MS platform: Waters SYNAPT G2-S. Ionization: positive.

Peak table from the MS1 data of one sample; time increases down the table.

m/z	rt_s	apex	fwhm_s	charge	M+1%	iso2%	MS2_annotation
129.015	33	1.8e4	13	-	-	-
144.992	33	8.9e3	13	-	-	-
170.093	36	4.2e4	20	-	-	-
110.071	36	3.7e3	20	-	-	-
156.077	36	2.3e3	28	-	-	-
114.066	41	2.0e5	22	-	-	-
118.086	41	1.4e4	22	-	-	-
180.894	41	5.4e3	25	-	-	-
144.102	45	6.8e5	17	1	6	1
111.008	45	1.8e4	24	-	-	-
212.103	45	1.7e4	17	-	-	-
124.087	45	5.7e3	17	-	-	-
269.125	45	2.3e3	12	-	-	-
100.076	45	2.2e3	24	-	-	-
110.060	45	2.1e3	37	-	-	-
102.055	45	1.6e3	12	-	-	-
144.066	49	1.8e4	15	-	-	-
153.066	49	1.6e4	15	-	-	-
130.050	49	7.1e3	28	-	-	-
142.939	49	5.9e3	17	-	-	-
391.047	49	3.9e3	15	-	-	-
139.050	49	3.4e3	12	-	-	-
269.074	49	3.4e3	15	-	-	-
136.039	49	3.0e3	15	-	-	-
328.934	49	2.6e3	12	-	-	-
126.055	49	2.4e3	20	-	-	-
408.992	49	2.2e3	12	-	-	-
204.086	49	2.2e3	20	-	-	-
152.071	49	2.0e3	12	-	-	-
302.086	49	1.9e3	20	-	-	-
231.097	49	1.9e3	12	-	-	-
128.071	49	1.8e3	28	-	-	-
136.062	49	1.8e3	17	-	-	-
187.107	49	1.7e3	15	-	-	-
329.048	49	1.5e3	28	-	-	-
313.052	49	1.5e3	20	-	-	-
215.016	53	1.0e5	20	1	7	-
211.071	53	2.8e4	12	-	-	-	C9H11N2O4+
196.013	53	2.4e4	17	2	14	-
422.985	53	1.4e4	17	-	-	-
